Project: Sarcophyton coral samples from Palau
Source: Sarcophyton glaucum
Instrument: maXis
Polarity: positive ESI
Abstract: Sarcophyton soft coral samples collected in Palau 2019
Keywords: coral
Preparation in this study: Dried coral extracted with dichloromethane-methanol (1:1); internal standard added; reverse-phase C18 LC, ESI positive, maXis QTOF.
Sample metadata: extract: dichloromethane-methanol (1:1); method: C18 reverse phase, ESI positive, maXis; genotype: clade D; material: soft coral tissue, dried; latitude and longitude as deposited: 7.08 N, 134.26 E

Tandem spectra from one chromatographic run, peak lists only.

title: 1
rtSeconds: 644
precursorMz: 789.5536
peaks:
  147.0942: 16
  194.9863: 31
  233.0665: 38
  251.0761: 36
  252.0788: 22
  261.0616: 39
  279.0750: 172
  280.0767: 41
  297.0824: 84
  298.0903: 25
  353.1491: 36
  381.3536: 17
  403.2732: 19
  565.2916: 19
  617.3974: 26
  618.4114: 32
  674.4619: 20
  675.4492: 17
  677.4128: 32
  729.5321: 78
  730.5256: 39
  731.5332: 33
  733.5020: 17
  785.5403: 21
  786.5934: 99
  786.6741: 31
  787.6043: 67
  789.5515: 999

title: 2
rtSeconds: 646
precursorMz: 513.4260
peaks:
  102.0644: 18
  181.0678: 19
  191.0845: 15
  249.0934: 16
  253.0892: 16
  256.2488: 144
  274.2620: 21
  275.2678: 17
  283.2544: 84
  284.2554: 30
  311.2852: 15
  338.3669: 31
  356.3796: 107
  357.3939: 19
  511.2168: 14
  511.3163: 27
  511.4086: 26
  513.4255: 999

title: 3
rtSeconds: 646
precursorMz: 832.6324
peaks:
  123.0907: 16
  146.9632: 22
  210.1670: 17
  321.3075: 15
  476.1761: 14
  523.2360: 33
  524.2328: 16
  541.2496: 55
  604.5245: 20
  662.5588: 14
  707.4999: 15
  766.5673: 40
  771.5386: 19
  828.6506: 14
  829.6144: 23
  829.6746: 32
  830.0947: 27
  830.6155: 177
  831.1154: 55
  832.6309: 999

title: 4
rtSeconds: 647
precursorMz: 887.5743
peaks:
  531.2372: 107
  532.2404: 37
  548.2411: 35
  549.2468: 73
  550.2526: 25
  559.2331: 75
  560.2360: 29
  591.2599: 999
  592.2631: 405
  593.2659: 85
  607.2545: 38
  608.2629: 143
  609.2700: 494
  610.2734: 185
  611.2782: 37
  869.5627: 112
  870.5677: 78
  871.5670: 20
  885.5582: 100
  887.5737: 294

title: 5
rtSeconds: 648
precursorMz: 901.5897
peaks:
  531.2385: 98
  532.2385: 38
  559.2319: 92
  560.2417: 30
  563.2642: 122
  564.2670: 48
  565.2501: 22
  590.2535: 35
  591.2595: 999
  592.2629: 405
  593.2675: 90
  607.2544: 20
  609.2688: 25
  622.2770: 102
  623.2870: 295
  624.2896: 108
  625.2700: 61
  626.2714: 23
  869.5651: 204
  870.5656: 113
  871.5647: 36
  901.5887: 343

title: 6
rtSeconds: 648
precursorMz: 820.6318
peaks:
  184.0542: 8
  635.5145: 6
  635.5477: 7
  753.5544: 10
  759.5340: 23
  760.5362: 9
  817.6060: 12
  818.5990: 19
  820.6317: 999

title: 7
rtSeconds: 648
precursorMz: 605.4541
peaks:
  165.0312: 28
  177.1411: 34
  181.1039: 26
  186.1314: 30
  211.1288: 23
  224.1092: 49
  293.1216: 27
  303.1649: 24
  321.1725: 111
  325.1967: 35
  331.1602: 115
  337.2586: 70
  348.2834: 92
  349.2728: 27
  352.3834: 43
  355.0601: 53
  419.3247: 23
  545.5003: 45
  590.6509: 26
  602.4572: 23
  602.5067: 31
  602.5599: 147
  603.4110: 61
  603.4945: 134
  605.4524: 999

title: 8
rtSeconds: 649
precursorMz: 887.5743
peaks:
  531.2376: 113
  532.2416: 45
  548.2394: 36
  549.2480: 80
  550.2521: 35
  559.2321: 87
  560.2344: 32
  590.2512: 22
  591.2596: 999
  592.2629: 401
  593.2661: 81
  608.2629: 135
  609.2700: 471
  610.2735: 186
  611.2769: 36
  869.5629: 106
  870.5654: 72
  871.5684: 22
  887.5737: 261

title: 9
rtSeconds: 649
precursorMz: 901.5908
peaks:
  515.2408: 20
  531.2372: 120
  532.2383: 54
  559.2331: 94
  560.2375: 42
  563.2627: 121
  564.2672: 55
  565.2520: 24
  590.2512: 34
  591.2590: 999
  592.2617: 435
  593.2659: 78
  607.2549: 62
  608.2593: 28
  609.2422: 58
  610.2739: 22
  622.2817: 89
  623.2850: 311
  624.2892: 117
  625.2694: 80
  626.2666: 32
  627.2402: 36
  628.2468: 26
  869.5630: 182
  870.5658: 112
  871.5701: 42
  885.5584: 22
  901.5900: 267

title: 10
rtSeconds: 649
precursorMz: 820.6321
peaks:
  146.9605: 8
  161.0728: 5
  184.0551: 25
  496.3233: 9
  613.5654: 7
  635.5312: 9
  636.5419: 5
  757.5646: 5
  759.5272: 22
  760.5366: 11
  761.5375: 6
  817.5698: 7
  817.6484: 10
  818.6090: 19
  818.6810: 11
  820.6313: 999

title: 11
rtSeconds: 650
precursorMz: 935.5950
peaks:
  492.2130: 146
  504.2443: 151
  548.2454: 116
  556.1940: 112
  573.2365: 474
  574.2400: 221
  591.2430: 221
  607.2581: 398
  608.2552: 582
  609.2634: 357
  610.2581: 130
  613.2631: 114
  627.2473: 225
  629.2248: 360
  639.2810: 798
  640.2844: 327
  657.2929: 504
  658.2925: 231
  659.2579: 171
  660.2458: 857
  661.2468: 392
  662.2480: 111
  886.5637: 999
  887.5690: 722
  888.5634: 166
  932.6115: 119
  933.6632: 110
  935.5881: 395

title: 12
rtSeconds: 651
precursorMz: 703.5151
peaks:
  147.0979: 6
  161.1125: 10
  173.1134: 10
  175.1256: 9
  286.1326: 9
  304.1445: 9
  311.2692: 6
  322.1586: 20
  349.1836: 6
  350.1500: 11
  367.1262: 7
  461.2491: 10
  462.2811: 12
  479.2562: 42
  480.2560: 18
  535.3234: 10
  591.3860: 161
  592.3898: 51
  593.3899: 18
  647.4534: 6
  700.4807: 6
  700.5556: 12
  701.5654: 22
  703.5148: 999

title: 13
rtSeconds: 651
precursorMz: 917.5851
peaks:
  551.2640: 999
  552.2689: 628
  553.2725: 171
  554.2755: 41
  565.2477: 22
  579.2549: 32
  580.2622: 20
  607.2559: 62
  608.2639: 27
  638.2728: 65
  639.2811: 474
  640.2825: 191
  641.2782: 88
  642.2603: 21
  830.5778: 92
  831.5822: 68
  832.5767: 22
  885.5566: 40
  886.5731: 23
  917.5844: 635

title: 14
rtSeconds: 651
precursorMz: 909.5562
peaks:
  511.2435: 43
  537.2238: 292
  538.2298: 135
  539.2358: 26
  542.2567: 26
  555.2334: 186
  556.2420: 61
  557.2390: 29
  571.2349: 22
  572.2376: 27
  581.2159: 143
  582.2147: 55
  587.2589: 169
  588.2643: 72
  608.2593: 29
  613.2411: 186
  614.2470: 60
  627.2365: 24
  628.2383: 128
  629.2316: 131
  630.2350: 77
  631.2533: 999
  632.2559: 462
  633.2588: 97
  634.2652: 23
  909.5558: 880

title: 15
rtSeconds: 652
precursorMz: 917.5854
peaks:
  479.2424: 32
  551.2628: 999
  552.2671: 653
  553.2714: 171
  554.2664: 25
  579.2563: 53
  580.2599: 24
  607.2582: 103
  608.2587: 36
  638.2743: 41
  639.2825: 481
  640.2828: 216
  641.2726: 121
  642.2606: 29
  829.5645: 21
  830.5757: 126
  831.5846: 60
  832.5833: 37
  857.5691: 35
  885.5425: 33
  885.5907: 30
  886.5637: 57
  917.5852: 573

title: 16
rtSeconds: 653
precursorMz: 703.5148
peaks:
  139.0526: 6
  147.0948: 6
  161.1101: 5
  175.1295: 7
  187.1266: 5
  201.1430: 8
  223.0809: 6
  286.1287: 5
  293.0906: 5
  304.1460: 10
  322.1586: 5
  350.1558: 8
  367.1261: 8
  479.2578: 31
  480.2622: 6
  517.4304: 5
  566.4619: 8
  591.3857: 152
  592.3915: 45
  593.3831: 6
  593.4158: 7
  607.4020: 6
  700.5594: 13
  701.4260: 6
  701.5287: 29
  701.5781: 26
  703.5138: 999

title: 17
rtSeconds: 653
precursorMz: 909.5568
peaks:
  512.2482: 22
  537.2239: 224
  538.2285: 105
  539.2306: 31
  555.2333: 199
  556.2369: 94
  569.2441: 22
  581.2145: 121
  582.2178: 54
  587.2598: 174
  588.2628: 67
  599.2236: 29
  613.2405: 146
  614.2435: 62
  628.2402: 34
  629.2272: 55
  630.2351: 50
  631.2531: 999
  632.2551: 365
  633.2618: 91
  634.2577: 21
  909.5552: 904

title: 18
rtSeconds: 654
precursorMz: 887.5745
peaks:
  531.2371: 108
  532.2406: 49
  548.2404: 40
  549.2466: 84
  550.2521: 30
  559.2322: 90
  560.2366: 32
  590.2527: 29
  591.2603: 999
  592.2629: 416
  593.2667: 78
  608.2637: 135
  609.2702: 468
  610.2739: 182
  611.2766: 39
  869.5648: 96
  870.5660: 66
  887.5751: 222

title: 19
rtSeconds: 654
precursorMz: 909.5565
peaks:
  537.2240: 252
  538.2343: 77
  555.2353: 195
  556.2337: 57
  581.2162: 127
  582.2166: 49
  587.2609: 150
  588.2681: 64
  589.2710: 21
  613.2402: 146
  614.2473: 78
  628.2365: 37
  629.2360: 37
  630.2356: 31
  631.2531: 999
  632.2557: 406
  633.2620: 86
  909.5557: 842

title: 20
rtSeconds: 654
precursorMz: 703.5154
peaks:
  147.0962: 15
  161.1118: 12
  217.1808: 12
  249.0943: 11
  293.0931: 12
  353.2581: 19
  363.1676: 12
  385.1767: 17
  389.2926: 11
  416.2552: 82
  417.2574: 23
  422.3763: 11
  428.3591: 11
  479.2570: 66
  480.2590: 14
  535.3129: 11
  591.3884: 144
  592.3892: 48
  634.1483: 11
  645.5159: 12
  700.5226: 41
  701.4255: 14
  701.5150: 115
  701.5792: 74
  703.5147: 999

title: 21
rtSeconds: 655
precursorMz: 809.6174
peaks:
  181.1087: 17
  184.0532: 45
  229.1913: 11
  382.2461: 10
  390.1971: 10
  527.3568: 11
  555.2264: 10
  583.2443: 19
  610.5514: 11
  615.4600: 13
  739.5790: 14
  771.0029: 12
  806.6192: 15
  806.7027: 33
  807.5857: 17
  807.6863: 11
  809.6160: 999

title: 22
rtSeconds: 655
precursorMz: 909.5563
peaks:
  511.2466: 54
  537.2242: 271
  538.2274: 107
  539.2325: 26
  555.2350: 245
  556.2411: 43
  557.2437: 23
  581.2155: 184
  582.2190: 76
  587.2610: 137
  588.2656: 62
  599.2267: 27
  613.2462: 145
  614.2452: 62
  628.2360: 29
  629.2350: 42
  630.2350: 32
  631.2531: 999
  632.2547: 386
  633.2558: 85
  909.5579: 770

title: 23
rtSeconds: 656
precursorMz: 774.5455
peaks:
  97.0732: 84
  111.0890: 41
  119.0586: 42
  120.9414: 216
  121.0739: 68
  145.9745: 105
  163.9882: 455
  176.9695: 46
  184.0560: 260
  307.2897: 204
  308.2924: 73
  371.2461: 60
  463.2162: 264
  464.2191: 49
  611.5413: 131
  612.5482: 42
  633.5217: 273
  634.5226: 245
  652.5312: 42
  705.5384: 42
  731.5021: 999
  732.5081: 412
  733.5099: 80
  771.5555: 104
  771.6304: 180
  772.0994: 42
  772.5726: 184
  774.5425: 917

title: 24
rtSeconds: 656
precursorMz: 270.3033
peaks:
  102.1005: 44
  186.2032: 377
  187.2057: 103
  226.2352: 100
  227.2366: 28
  254.2284: 28
  268.2540: 24
  270.3022: 999

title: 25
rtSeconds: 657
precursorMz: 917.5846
peaks:
  480.2523: 34
  503.2395: 101
  504.2455: 35
  521.2511: 80
  522.2495: 28
  551.2619: 62
  552.2712: 154
  553.2715: 42
  565.2435: 176
  566.2472: 61
  579.2595: 437
  580.2673: 234
  581.2668: 59
  606.2455: 97
  607.2552: 311
  608.2572: 122
  638.2737: 47
  639.2819: 774
  640.2855: 310
  641.2881: 67
  799.5590: 94
  800.5625: 69
  858.5685: 44
  859.5743: 34
  885.5573: 504
  886.5610: 287
  887.5656: 98
  917.5852: 999

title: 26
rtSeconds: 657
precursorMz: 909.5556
peaks:
  511.2467: 22
  537.2258: 240
  538.2308: 63
  555.2361: 165
  556.2377: 80
  557.2332: 30
  569.2463: 28
  571.2300: 27
  572.2277: 23
  581.2125: 89
  582.2146: 57
  587.2622: 188
  588.2704: 58
  609.2679: 22
  613.2462: 213
  614.2450: 75
  627.2460: 21
  628.2368: 37
  629.2229: 109
  630.2366: 67
  631.2531: 999
  632.2573: 404
  633.2529: 87
  907.5491: 25
  909.5542: 943

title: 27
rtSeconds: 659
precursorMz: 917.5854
peaks:
  480.2495: 30
  503.2409: 105
  504.2425: 38
  521.2512: 79
  522.2556: 32
  547.2333: 31
  552.2717: 155
  553.2757: 53
  565.2440: 175
  566.2471: 56
  579.2599: 487
  580.2644: 260
  581.2683: 56
  606.2479: 90
  607.2549: 348
  608.2571: 121
  638.2755: 31
  639.2823: 830
  640.2860: 342
  641.2875: 65
  799.5549: 96
  800.5608: 62
  858.5697: 46
  859.5722: 38
  885.5576: 480
  886.5610: 285
  887.5667: 102
  917.5853: 999

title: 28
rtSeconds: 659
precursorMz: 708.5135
peaks:
  383.1315: 25
  439.1997: 113
  440.2073: 36
  495.2625: 751
  496.2656: 223
  497.2650: 28
  551.3272: 999
  552.3296: 321
  553.3355: 57
  607.3907: 840
  608.3956: 401
  609.3973: 78
  663.4543: 755
  664.4576: 369
  665.4618: 86
  708.5162: 47

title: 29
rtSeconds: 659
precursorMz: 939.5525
peaks:
  525.2119: 50
  543.2239: 30
  544.2234: 21
  555.1862: 129
  556.1879: 39
  557.1900: 36
  574.2420: 66
  575.2438: 29
  601.2286: 999
  602.2310: 434
  603.2292: 231
  604.2346: 65
  628.2167: 79
  629.2258: 260
  630.2277: 129
  631.2241: 75
  660.2448: 152
  661.2491: 118
  662.2521: 81
  663.2490: 25
  879.5322: 70
  880.5325: 52
  881.5276: 30
  939.5560: 85

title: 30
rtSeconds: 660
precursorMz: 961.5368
peaks:
  519.1917: 22
  525.2079: 34
  547.1948: 26
  563.1894: 37
  579.2225: 473
  580.2219: 181
  581.2219: 131
  582.2268: 41
  607.2331: 21
  623.2128: 999
  624.2136: 444
  625.2153: 269
  626.2181: 48
  651.2063: 611
  652.2094: 290
  653.2065: 176
  654.2169: 43
  682.2269: 849
  683.2296: 498
  684.2264: 215
  685.2289: 33
  958.5587: 20
  961.5371: 96

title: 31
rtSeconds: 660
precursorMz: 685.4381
peaks:
  685.4382: 999

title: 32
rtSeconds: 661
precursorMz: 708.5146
peaks:
  383.1330: 24
  439.1985: 162
  440.2036: 37
  495.2634: 843
  496.2672: 267
  497.2719: 50
  551.3279: 999
  552.3307: 367
  553.3339: 72
  607.3914: 993
  608.3950: 451
  609.3979: 92
  663.4551: 804
  664.4592: 410
  665.4625: 83

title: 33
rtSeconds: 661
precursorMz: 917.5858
peaks:
  503.2398: 72
  521.2491: 59
  551.2651: 59
  552.2740: 124
  553.2667: 56
  565.2456: 117
  566.2502: 40
  579.2600: 441
  580.2632: 191
  581.2689: 57
  593.2329: 34
  606.2465: 60
  607.2532: 221
  608.2567: 83
  638.2726: 41
  639.2822: 646
  640.2860: 264
  641.2814: 48
  643.2816: 28
  685.4401: 50
  799.5524: 49
  800.5566: 37
  858.5714: 51
  859.5823: 32
  885.5595: 341
  886.5595: 165
  887.5675: 60
  917.5859: 999

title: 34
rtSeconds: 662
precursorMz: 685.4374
peaks:
  685.4373: 999

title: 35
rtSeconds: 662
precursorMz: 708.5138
peaks:
  439.1980: 172
  440.2011: 54
  495.2625: 880
  496.2670: 294
  497.2678: 61
  551.3263: 999
  552.3298: 375
  553.3331: 86
  607.3904: 928
  608.3948: 420
  609.3958: 84
  663.4545: 680
  664.4580: 312
  665.4605: 74
  708.5117: 23

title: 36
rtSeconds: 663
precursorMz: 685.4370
peaks:
  685.4373: 999

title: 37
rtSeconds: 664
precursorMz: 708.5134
peaks:
  383.1330: 27
  439.1968: 137
  440.2008: 33
  495.2633: 790
  496.2648: 259
  497.2732: 57
  551.3266: 999
  552.3304: 375
  553.3303: 95
  607.3900: 866
  608.3945: 404
  609.3993: 62
  639.4981: 36
  663.4553: 651
  664.4575: 311
  665.4619: 68
  708.5068: 26

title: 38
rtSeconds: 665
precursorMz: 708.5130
peaks:
  383.1344: 43
  439.1981: 171
  440.2038: 54
  495.2627: 871
  496.2662: 379
  497.2681: 76
  551.3279: 934
  552.3289: 389
  553.3331: 85
  607.3925: 999
  608.3934: 451
  609.4000: 79
  639.4932: 94
  640.4974: 48
  663.4540: 689
  664.4554: 363
  665.4578: 76
  705.4911: 22
  705.9996: 22

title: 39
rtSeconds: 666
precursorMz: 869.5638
peaks:
  158.9437: 29
  591.2623: 225
  592.2641: 115
  593.2661: 22
  803.5912: 33
  867.6599: 999
  869.5640: 548

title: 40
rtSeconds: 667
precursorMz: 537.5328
peaks:
  281.2828: 170
  282.2664: 999
  283.2700: 210
  299.2939: 218
  300.2953: 51
  537.5312: 20

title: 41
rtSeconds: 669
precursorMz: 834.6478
peaks:
  834.6475: 999

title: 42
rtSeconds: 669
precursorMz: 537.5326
peaks:
  264.2561: 45
  281.2833: 152
  282.2664: 999
  283.2704: 160
  284.2715: 22
  299.2944: 184
  300.2973: 50
  537.5317: 26

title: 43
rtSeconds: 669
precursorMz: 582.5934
peaks:
  281.2849: 274
  282.2666: 999
  283.2684: 191
  284.2789: 21
  296.3253: 24
  299.2943: 502
  300.2995: 94
  310.2926: 20
  325.2074: 20
  537.5305: 195
  538.5336: 60
  566.5505: 28
  580.4943: 23
  580.6376: 95

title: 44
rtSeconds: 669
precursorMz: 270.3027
peaks:
  72.0584: 19
  102.0988: 31
  153.1418: 17
  156.1568: 18
  184.1900: 39
  186.2035: 289
  187.2034: 63
  226.2348: 93
  270.3022: 999

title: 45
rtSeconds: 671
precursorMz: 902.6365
peaks:
  567.2210: 32
  607.2530: 23
  627.2270: 27
  628.2444: 27
  834.6487: 999
  835.6502: 501
  836.6559: 139
  837.6671: 22
  856.6392: 35
  857.6369: 21

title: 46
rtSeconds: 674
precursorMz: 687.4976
peaks:
  279.1076: 999
  280.1099: 106
  626.5576: 21
  685.4372: 680
  687.4961: 883

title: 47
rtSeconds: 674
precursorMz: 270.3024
peaks:
  69.0361: 22
  83.0563: 23
  102.0983: 29
  107.0589: 21
  142.1367: 22
  184.1855: 75
  185.1915: 21
  186.2019: 476
  187.2080: 71
  226.2361: 167
  227.2422: 23
  254.2328: 27
  270.3023: 999

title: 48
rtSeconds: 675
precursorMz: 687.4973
peaks:
  279.1077: 999
  280.1120: 150
  281.1143: 24
  685.4370: 406
  687.4983: 854

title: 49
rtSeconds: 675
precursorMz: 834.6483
peaks:
  123.0136: 8
  146.9619: 7
  158.9415: 7
  226.9373: 13
  265.0958: 8
  296.1291: 6
  361.2699: 6
  496.3242: 10
  565.4556: 9
  707.4918: 9
  765.5956: 9
  789.4795: 11
  830.6163: 15
  831.1187: 32
  831.6064: 41
  832.1013: 16
  832.6345: 20
  832.7112: 23
  834.6489: 999

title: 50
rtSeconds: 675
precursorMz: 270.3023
peaks:
  83.0563: 23
  97.0754: 32
  102.1011: 50
  105.0417: 23
  123.0959: 23
  124.0608: 20
  184.1875: 22
  186.2019: 325
  187.2082: 77
  204.0468: 53
  226.2355: 138
  230.1241: 37
  231.1264: 22
  242.1272: 29
  268.2527: 21
  270.3017: 999

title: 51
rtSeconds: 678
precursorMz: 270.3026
peaks:
  69.0352: 31
  102.1034: 24
  121.0736: 47
  135.0558: 21
  137.0719: 26
  148.0651: 24
  159.0947: 31
  184.1890: 27
  186.2036: 310
  187.2055: 68
  204.0428: 23
  226.2373: 160
  227.2413: 31
  254.2317: 28
  268.2460: 28
  270.3023: 999
